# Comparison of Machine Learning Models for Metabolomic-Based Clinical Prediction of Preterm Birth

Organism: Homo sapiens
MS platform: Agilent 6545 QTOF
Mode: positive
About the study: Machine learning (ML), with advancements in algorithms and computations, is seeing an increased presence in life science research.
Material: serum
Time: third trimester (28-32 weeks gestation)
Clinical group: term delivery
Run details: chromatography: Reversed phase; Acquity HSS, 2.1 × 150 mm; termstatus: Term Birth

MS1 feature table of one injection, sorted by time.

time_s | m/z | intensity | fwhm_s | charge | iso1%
258 | 712.387 | 9.0e2 | 14 | - | -
258 | 555.313 | 7.4e2 | 22 | 1 | 38
258 | 273.130 | 4.9e2 | 3 | - | -
258 | 191.068 | 1.7e3 | 4 | - | -
259 | 737.419 | 3.0e3 | 21 | - | -
259 | 552.314 | 1.8e3 | 5 | - | -
259 | 154.123 | 4.9e2 | 4 | - | -
259 | 391.191 | 4.5e2 | 10 | - | -
259 | 195.099 | 1.8e3 | 4 | - | -
259 | 432.279 | 1.8e3 | 3 | - | -
259 | 923.526 | 1.4e3 | 12 | 1 | 27
259 | 224.126 | 8.8e2 | 7 | - | -
259 | 574.357 | 8.1e2 | 4 | - | -
259 | 313.152 | 5.0e2 | 4 | - | -
260 | 125.071 | 1.2e3 | 3 | - | -
260 | 876.489 | 1.2e3 | 24 | 1 | 46
260 | 170.096 | 4.6e2 | 5 | - | -
260 | 456.248 | 1.7e3 | 4 | 1 | 34
260 | 386.204 | 1.3e3 | 4 | 1 | 24
260 | 198.047 | 9.0e2 | 4 | - | -
260 | 863.500 | 5.7e2 | 15 | - | -
260 | 922.524 | 2.9e3 | 8 | - | -
260 | 196.050 | 2.7e3 | 3 | - | -
260 | 489.223 | 2.6e3 | 4 | 3 | 76
260 | 176.065 | 2.1e3 | 3 | - | -
260 | 275.136 | 1.5e3 | 4 | - | -
260 | 251.125 | 1.5e3 | 4 | - | -
260 | 400.220 | 1.4e3 | 13 | - | -
260 | 447.734 | 5.5e2 | 14 | 2 | 65
261 | 781.445 | 2.3e3 | 15 | 1 | 37
261 | 165.102 | 1.5e3 | 3 | - | -
261 | 419.756 | 1.4e3 | 10 | - | -
261 | 738.422 | 1.1e3 | 24 | - | -
261 | 214.105 | 9.6e2 | 3 | - | -
261 | 752.303 | 9.2e2 | 4 | 2 | 88
261 | 501.872 | 3.1e3 | 3 | 3 | 77
261 | 744.320 | 2.9e3 | 3 | 2 | 74
261 | 376.656 | 2.0e3 | 3 | 2 | 36
261 | 376.906 | 1.2e3 | 3 | - | -
261 | 755.310 | 8.1e2 | 3 | 2 | 79
261 | 430.747 | 7.7e2 | 11 | - | -
261 | 507.195 | 6.6e2 | 3 | 3 | 63
261 | 496.550 | 5.5e2 | 2 | 3 | 67
261 | 746.419 | 1.4e3 | 4 | - | -
262 | 247.141 | 1.4e3 | 3 | - | -
262 | 583.310 | 9.1e2 | 7 | - | -
262 | 114.091 | 1.1e3 | 4 | - | -
262 | 816.460 | 1.4e3 | 13 | 1 | 45
262 | 90.507 | 1.2e3 | 140 | - | -
262 | 217.097 | 1.1e3 | 3 | - | -
262 | 823.455 | 6.3e2 | 16 | 1 | 50
262 | 834.471 | 6.3e2 | 15 | - | -
263 | 303.141 | 3.2e3 | 6 | 1 | 11
263 | 139.075 | 2.5e3 | 6 | - | -
263 | 620.340 | 9.5e2 | 16 | 1 | 40
263 | 427.754 | 8.2e2 | 10 | - | -
263 | 420.258 | 7.3e2 | 12 | - | -
263 | 441.738 | 5.9e2 | 11 | 2 | 63
263 | 246.023 | 5.8e2 | 3 | - | -
263 | 188.070 | 4.9e2 | 3 | - | -
263 | 78.997 | 4.6e2 | 20 | - | -
263 | 248.126 | 2.1e3 | 3 | - | -
263 | 721.388 | 9.3e2 | 7 | 1 | 44
263 | 825.469 | 6.9e2 | 16 | 1 | 44
263 | 987.562 | 6.8e2 | 34 | - | -
263 | 243.120 | 6.2e2 | 12 | - | -
263 | 227.088 | 9.4e2 | 4 | - | -
263 | 166.122 | 8.3e2 | 3 | - | -
263 | 240.121 | 5.5e2 | 3 | - | -
264 | 173.108 | 6.1e2 | 4 | - | -
264 | 239.089 | 2.1e3 | 6 | - | -
264 | 303.166 | 1.1e3 | 12 | - | -
264 | 377.177 | 9.4e2 | 5 | - | -
264 | 235.070 | 9.3e2 | 3 | - | -
264 | 438.739 | 5.1e2 | 7 | - | -
264 | 161.058 | 6.1e2 | 4 | - | -
265 | 438.742 | 4.7e2 | 4 | - | -
265 | 441.246 | 4.7e2 | 3 | - | -
265 | 225.073 | 1.1e3 | 5 | - | -
265 | 109.101 | 8.2e2 | 4 | - | -
265 | 609.789 | 6.8e2 | 4 | 2 | 67
265 | 300.180 | 5.5e2 | 4 | - | -
266 | 223.094 | 2.5e3 | 7 | - | -
266 | 380.253 | 7.0e2 | 4 | - | -
266 | 183.101 | 6.5e2 | 4 | - | -
266 | 404.751 | 5.1e2 | 16 | - | -
266 | 253.104 | 2.1e3 | 8 | - | -
266 | 192.099 | 1.3e3 | 4 | - | -
266 | 69.070 | 1.1e3 | 3 | - | -
266 | 169.120 | 1.1e3 | 3 | - | -
266 | 506.277 | 8.8e2 | 13 | - | -
266 | 231.090 | 8.2e2 | 3 | - | -
266 | 779.432 | 7.4e2 | 35 | - | -
266 | 739.329 | 6.1e2 | 4 | 2 | 81
266 | 666.381 | 7.1e2 | 19 | - | -
266 | 649.367 | 6.3e2 | 7 | - | -
266 | 263.116 | 5.9e2 | 3 | - | -
267 | 892.512 | 1.5e3 | 16 | - | -
267 | 663.382 | 9.6e2 | 11 | - | -
267 | 747.420 | 8.6e2 | 10 | - | -
267 | 486.281 | 9.8e2 | 11 | 2 | 63
267 | 497.774 | 7.7e2 | 12 | - | -
267 | 516.759 | 7.4e2 | 3 | 2 | 74
267 | 394.167 | 6.2e2 | 2 | - | -
267 | 181.084 | 5.2e2 | 7 | - | -
267 | 209.114 | 5.2e2 | 7 | - | -
267 | 583.824 | 5.0e2 | 16 | - | -
267 | 494.274 | 7.2e2 | 11 | - | -
267 | 927.528 | 7.0e2 | 13 | - | -
267 | 204.099 | 7.0e2 | 4 | - | -
267 | 253.154 | 6.4e2 | 3 | - | -
267 | 936.536 | 5.6e2 | 17 | 1 | 51
267 | 503.269 | 4.9e2 | 10 | - | -
267 | 624.335 | 4.8e2 | 12 | - | -
267 | 512.287 | 4.8e2 | 20 | - | -
267 | 343.218 | 4.6e2 | 7 | - | -
267 | 682.377 | 4.6e2 | 33 | - | -
267 | 347.160 | 4.5e2 | 2 | - | -
268 | 193.083 | 1.9e3 | 4 | - | -
268 | 893.515 | 7.1e2 | 14 | 1 | 43
268 | 222.110 | 5.5e2 | 7 | - | -
268 | 506.779 | 4.7e2 | 13 | - | -
268 | 476.303 | 1.6e3 | 3 | - | -
268 | 505.271 | 6.2e2 | 9 | - | -
268 | 208.095 | 5.7e2 | 4 | - | -
268 | 219.063 | 5.1e2 | 6 | - | -
268 | 475.290 | 1.5e3 | 11 | 2 | 53
268 | 258.131 | 1.4e3 | 7 | - | -
268 | 257.099 | 1.3e3 | 5 | - | -
268 | 285.130 | 1.0e3 | 4 | - | -
268 | 483.286 | 8.1e2 | 10 | - | -
268 | 433.279 | 5.2e2 | 6 | - | -
269 | 255.120 | 1.0e3 | 9 | - | -
269 | 562.313 | 7.3e2 | 11 | - | -
269 | 412.219 | 5.5e2 | 13 | - | -
269 | 848.487 | 1.8e3 | 22 | - | -
269 | 126.091 | 1.0e3 | 4 | - | -
269 | 934.523 | 5.1e2 | 13 | 1 | 48
269 | 341.216 | 1.6e3 | 3 | 1 | 16
269 | 240.180 | 9.8e2 | 3 | - | -
269 | 101.060 | 5.6e2 | 7 | - | -
269 | 190.086 | 5.3e2 | 4 | - | -
269 | 483.789 | 4.8e2 | 11 | - | -
270 | 407.224 | 2.1e3 | 4 | 1 | 18
270 | 561.811 | 1.0e3 | 12 | - | -
270 | 286.201 | 7.5e2 | 3 | - | -
270 | 379.171 | 5.3e2 | 2 | - | -
270 | 241.104 | 2.8e3 | 5 | 1 | 11
270 | 608.340 | 2.0e3 | 22 | - | -
270 | 185.128 | 1.6e3 | 3 | - | -
270 | 331.171 | 6.3e2 | 4 | - | -
270 | 511.288 | 1.2e3 | 20 | - | -
270 | 120.081 | 9.5e2 | 6 | - | -
270 | 175.075 | 9.3e2 | 4 | - | -
270 | 849.489 | 8.6e2 | 25 | - | -
270 | 179.068 | 5.1e2 | 5 | - | -
271 | 344.194 | 1.5e3 | 4 | - | -
271 | 174.128 | 1.5e3 | 7 | - | -
271 | 552.806 | 1.4e3 | 11 | 2 | 77
271 | 258.242 | 1.1e3 | 3 | - | -
271 | 774.449 | 6.3e2 | 15 | - | -
271 | 156.081 | 2.5e3 | 4 | - | -
271 | 731.408 | 8.0e2 | 15 | 1 | 48
271 | 283.115 | 6.8e2 | 11 | - | -
271 | 398.751 | 5.4e2 | 9 | - | -
272 | 986.572 | 1.3e3 | 18 | - | -
272 | 694.379 | 6.8e2 | 11 | - | -
272 | 890.501 | 5.6e2 | 33 | - | -
272 | 553.811 | 5.1e2 | 13 | - | -
273 | 192.100 | 2.7e3 | 3 | - | -
273 | 530.824 | 1.2e3 | 12 | 2 | 67
273 | 542.315 | 7.6e2 | 12 | - | -
273 | 476.268 | 6.5e2 | 13 | - | -
273 | 170.118 | 5.7e2 | 8 | - | -
273 | 985.570 | 2.4e3 | 16 | - | -
273 | 560.805 | 6.4e2 | 13 | 2 | 73
273 | 301.152 | 5.7e2 | 4 | - | -
273 | 549.808 | 5.5e2 | 12 | 2 | 90
273 | 229.106 | 1.3e3 | 5 | - | -
273 | 857.487 | 8.1e2 | 12 | 1 | 73
273 | 166.086 | 8.1e2 | 4 | - | -
273 | 609.344 | 7.7e2 | 21 | - | -
273 | 777.449 | 6.6e2 | 23 | - | -
273 | 960.556 | 6.5e2 | 23 | - | -
273 | 253.141 | 5.3e2 | 4 | - | -
274 | 538.822 | 7.1e2 | 9 | - | -
274 | 504.278 | 5.1e2 | 20 | - | -
274 | 294.691 | 1.6e3 | 4 | 2 | 37
274 | 617.345 | 1.2e3 | 12 | - | -
274 | 269.099 | 1.2e3 | 4 | - | -
274 | 541.815 | 9.2e2 | 11 | 1 | 44
274 | 210.110 | 6.5e2 | 4 | - | -
274 | 226.144 | 4.8e2 | 4 | - | -
274 | 313.664 | 9.0e2 | 4 | 2 | 50
274 | 470.262 | 4.6e2 | 3 | - | -
275 | 249.109 | 6.7e2 | 4 | - | -
275 | 421.203 | 5.1e2 | 4 | - | -
275 | 152.070 | 5.1e2 | 5 | - | -
275 | 559.813 | 4.8e2 | 19 | - | -
275 | 224.127 | 1.6e3 | 3 | - | -
275 | 959.555 | 1.2e3 | 23 | - | -
275 | 358.209 | 2.2e3 | 4 | 1 | 23
275 | 196.096 | 8.2e2 | 4 | - | -
275 | 213.073 | 4.7e2 | 4 | - | -
276 | 347.166 | 2.1e3 | 6 | - | -
276 | 225.110 | 1.5e3 | 5 | - | -
276 | 608.842 | 9.9e2 | 13 | - | -
276 | 217.143 | 8.6e2 | 3 | - | -
276 | 586.860 | 7.7e2 | 11 | - | -
276 | 597.850 | 5.8e2 | 13 | - | -
276 | 212.072 | 1.2e3 | 3 | - | -
276 | 520.330 | 7.0e2 | 4 | - | -
276 | 513.268 | 4.9e2 | 5 | - | -
276 | 930.547 | 3.0e3 | 12 | - | -
276 | 460.734 | 1.4e3 | 4 | 2 | 60
276 | 199.131 | 1.4e3 | 3 | - | -
277 | 617.847 | 8.1e2 | 12 | - | -
277 | 456.264 | 4.6e2 | 5 | - | -
277 | 402.235 | 2.8e3 | 3 | 1 | 17
277 | 128.106 | 1.1e3 | 4 | - | -
277 | 616.341 | 7.0e2 | 19 | - | -
277 | 842.476 | 6.6e2 | 13 | - | -
277 | 605.342 | 6.2e2 | 10 | 2 | 72
277 | 193.083 | 1.3e3 | 4 | - | -
277 | 117.549 | 1.1e3 | 4 | - | -
277 | 331.210 | 1.0e3 | 3 | - | -
277 | 239.070 | 6.0e2 | 4 | - | -
277 | 888.516 | 5.1e2 | 34 | - | -
277 | 694.892 | 4.8e2 | 17 | - | -
277 | 227.088 | 4.6e2 | 11 | - | -
278 | 664.878 | 6.0e2 | 15 | 2 | 56
278 | 968.554 | 5.7e2 | 11 | 1 | 84
278 | 138.062 | 5.2e2 | 4 | - | -
278 | 587.352 | 4.9e2 | 4 | - | -
278 | 211.144 | 1.9e3 | 3 | - | -
278 | 239.089 | 1.9e3 | 4 | - | -
278 | 209.078 | 1.7e3 | 5 | - | -
278 | 586.358 | 1.1e3 | 14 | - | -
278 | 150.089 | 8.8e2 | 4 | - | -
278 | 642.392 | 7.3e2 | 12 | - | -
278 | 615.346 | 6.4e2 | 23 | - | -
278 | 220.094 | 5.6e2 | 3 | - | -
278 | 594.856 | 4.9e2 | 11 | - | -
278 | 673.882 | 4.6e2 | 13 | - | -
278 | 672.879 | 1.3e3 | 13 | 2 | 73
278 | 451.250 | 1.0e3 | 4 | - | -
278 | 931.546 | 7.3e2 | 13 | - | -
278 | 527.316 | 5.0e2 | 24 | - | -
279 | 225.073 | 1.6e3 | 4 | - | -
279 | 616.840 | 4.7e2 | 14 | - | -
279 | 532.303 | 4.7e2 | 12 | - | -
279 | 221.078 | 7.4e2 | 4 | - | -
279 | 469.277 | 1.3e3 | 6 | 1 | 36
279 | 652.883 | 7.0e2 | 11 | 1 | 41
279 | 660.875 | 5.4e2 | 14 | - | -
279 | 465.279 | 4.8e2 | 12 | - | -
280 | 663.874 | 1.3e3 | 12 | 2 | 104
280 | 129.090 | 6.3e2 | 9 | - | -
280 | 623.355 | 5.6e2 | 22 | - | -
280 | 805.448 | 5.3e2 | 12 | - | -
280 | 689.398 | 5.1e2 | 10 | - | -
280 | 641.892 | 9.2e2 | 10 | - | -
280 | 679.390 | 4.9e2 | 17 | - | -
280 | 491.321 | 4.8e2 | 18 | - | -
280 | 423.199 | 4.8e2 | 3 | - | -
280 | 385.242 | 1.2e3 | 3 | - | -
280 | 369.198 | 7.3e2 | 13 | 2 | 50
280 | 205.044 | 4.8e2 | 2 | - | -
280 | 372.259 | 4.8e2 | 6 | - | -
281 | 719.409 | 2.0e3 | 19 | 1 | 45
281 | 183.063 | 1.4e3 | 4 | - | -
281 | 670.882 | 6.4e2 | 14 | - | -
281 | 212.098 | 6.3e2 | 4 | - | -
281 | 233.114 | 5.4e2 | 2 | - | -
281 | 265.104 | 9.2e2 | 12 | - | -
281 | 671.875 | 7.0e2 | 13 | 2 | 80
281 | 727.909 | 5.7e2 | 13 | - | -
281 | 750.929 | 5.3e2 | 14 | - | -
281 | 695.393 | 5.1e2 | 21 | - | -
281 | 400.219 | 6.0e2 | 4 | - | -
281 | 301.162 | 5.1e2 | 9 | - | -
282 | 286.237 | 2.3e3 | 3 | 1 | 22
282 | 350.225 | 1.7e3 | 11 | 2 | 35
282 | 678.396 | 1.3e3 | 16 | - | -
282 | 719.910 | 1.1e3 | 10 | 2 | 81
282 | 679.886 | 5.3e2 | 14 | - | -
282 | 708.917 | 4.8e2 | 13 | - | -
282 | 217.143 | 1.7e3 | 3 | - | -
282 | 163.549 | 1.6e3 | 4 | - | -
282 | 699.441 | 1.5e3 | 11 | 1 | 41
282 | 273.130 | 1.1e3 | 7 | - | -
282 | 471.195 | 9.8e2 | 3 | - | -
282 | 397.158 | 7.4e2 | 4 | - | -
282 | 531.801 | 6.4e2 | 13 | - | -
282 | 285.005 | 5.8e2 | 3 | - | -
282 | 626.373 | 5.0e2 | 22 | - | -
282 | 697.927 | 5.0e2 | 12 | - | -
282 | 267.120 | 2.9e3 | 4 | 1 | 15
282 | 261.157 | 1.7e3 | 3 | - | -
282 | 283.151 | 1.6e3 | 6 | - | -
282 | 622.355 | 9.0e2 | 23 | - | -
282 | 112.533 | 6.3e2 | 3 | - | -
282 | 283.007 | 5.8e2 | 3 | - | -
282 | 291.080 | 5.7e2 | 3 | - | -
282 | 143.036 | 4.7e2 | 3 | - | -
282 | 169.085 | 4.6e2 | 5 | - | -
283 | 728.413 | 1.6e3 | 11 | 2 | 60
283 | 774.942 | 1.2e3 | 12 | - | -
283 | 211.058 | 6.9e2 | 4 | - | -
283 | 471.736 | 6.9e2 | 3 | - | -
283 | 189.052 | 6.6e2 | 3 | - | -
283 | 697.425 | 8.4e2 | 12 | - | -
283 | 727.411 | 8.2e2 | 11 | - | -
283 | 753.456 | 4.7e2 | 13 | - | -
283 | 364.221 | 4.6e2 | 3 | - | -
283 | 716.409 | 5.0e2 | 14 | 2 | 79
284 | 335.135 | 2.1e3 | 3 | 1 | 17
284 | 784.449 | 1.2e3 | 11 | 1 | 27
284 | 587.337 | 7.2e2 | 14 | 2 | 68
284 | 564.355 | 4.9e2 | 4 | - | -
284 | 238.180 | 2.2e3 | 3 | - | -
284 | 103.054 | 7.0e2 | 4 | - | -
284 | 784.950 | 5.7e2 | 9 | 2 | 57
284 | 775.445 | 1.3e3 | 13 | - | -
284 | 734.422 | 6.4e2 | 20 | 2 | 55
284 | 805.960 | 6.0e2 | 14 | 2 | 107
284 | 680.390 | 5.2e2 | 16 | - | -
284 | 145.133 | 5.0e2 | 2 | - | -
285 | 194.115 | 2.7e3 | 4 | - | -
285 | 839.982 | 1.0e3 | 11 | - | -
285 | 279.096 | 9.7e2 | 3 | - | -
285 | 782.944 | 7.3e2 | 11 | - | -
285 | 172.133 | 5.7e2 | 4 | - | -
285 | 638.383 | 5.6e2 | 23 | - | -
285 | 251.125 | 1.9e3 | 10 | - | -
285 | 783.946 | 1.3e3 | 11 | - | -
285 | 216.100 | 9.3e2 | 3 | - | -
285 | 416.750 | 7.3e2 | 11 | - | -
285 | 921.428 | 6.1e2 | 3 | - | -
285 | 597.766 | 1.3e3 | 3 | 2 | 58
285 | 411.496 | 1.0e3 | 3 | 3 | 42
285 | 733.423 | 7.8e2 | 22 | - | -
285 | 406.261 | 6.6e2 | 11 | - | -
285 | 616.738 | 5.2e2 | 3 | - | -
286 | 168.138 | 2.5e3 | 3 | - | -
286 | 592.345 | 1.3e3 | 7 | 1 | 45
286 | 608.757 | 1.2e3 | 3 | 2 | 51
286 | 642.870 | 7.3e2 | 12 | 2 | 77
286 | 775.946 | 7.3e2 | 11 | 2 | 59
286 | 783.445 | 7.1e2 | 12 | - | -
286 | 179.068 | 6.6e2 | 12 | - | -
286 | 810.507 | 5.3e2 | 11 | - | -
286 | 461.218 | 4.9e2 | 3 | - | -
286 | 281.097 | 4.9e2 | 9 | - | -
286 | 752.958 | 4.8e2 | 14 | - | -
286 | 451.216 | 4.8e2 | 3 | - | -
286 | 211.131 | 4.6e2 | 5 | - | -
286 | 830.476 | 1.6e3 | 13 | 2 | 66
286 | 414.235 | 1.1e3 | 19 | - | -
286 | 525.739 | 9.1e2 | 3 | 2 | 64
286 | 253.140 | 7.3e2 | 8 | - | -
286 | 840.484 | 6.1e2 | 14 | - | -
286 | 218.115 | 1.3e3 | 3 | - | -
286 | 329.156 | 1.1e3 | 5 | - | -
286 | 726.416 | 6.5e2 | 16 | 2 | 74
286 | 791.457 | 6.5e2 | 17 | - | -
286 | 363.477 | 5.6e2 | 3 | 3 | 77
286 | 861.996 | 5.0e2 | 15 | - | -
286 | 424.732 | 5.0e2 | 16 | - | -
287 | 427.741 | 6.8e2 | 15 | 2 | 72
287 | 289.160 | 6.7e2 | 14 | - | -
287 | 405.759 | 1.5e3 | 11 | - | -
287 | 495.276 | 5.9e2 | 4 | - | -
287 | 126.091 | 9.9e2 | 3 | - | -
287 | 792.199 | 8.0e2 | 5 | - | -
287 | 554.250 | 7.1e2 | 3 | 2 | 58
287 | 251.175 | 6.1e2 | 4 | - | -
288 | 895.516 | 1.1e3 | 11 | 1 | 40
288 | 886.010 | 1.1e3 | 11 | 2 | 111
288 | 791.998 | 1.0e3 | 5 | - | -
288 | 209.114 | 9.2e2 | 11 | - | -
288 | 790.953 | 5.2e2 | 16 | - | -
288 | 837.985 | 5.1e2 | 21 | 2 | 155
288 | 839.481 | 1.4e3 | 12 | - | -
288 | 655.278 | 1.2e3 | 3 | 2 | 57
288 | 791.798 | 9.8e2 | 5 | - | -
288 | 449.838 | 7.1e2 | 3 | - | -
288 | 139.075 | 2.7e3 | 3 | - | -
288 | 666.270 | 1.3e3 | 3 | 2 | 66
288 | 685.102 | 5.7e2 | 3 | - | -
288 | 887.518 | 5.2e2 | 23 | - | -
288 | 845.490 | 4.9e2 | 27 | 2 | 67
288 | 685.357 | 4.8e2 | 5 | - | -
289 | 391.192 | 1.6e3 | 6 | - | -
289 | 211.144 | 1.5e3 | 3 | - | -
289 | 864.408 | 1.1e3 | 3 | 1 | 36
289 | 576.350 | 5.7e2 | 15 | 3 | 64
289 | 781.950 | 5.5e2 | 14 | - | -
289 | 165.089 | 2.2e3 | 3 | - | -
289 | 792.402 | 5.6e2 | 5 | - | -
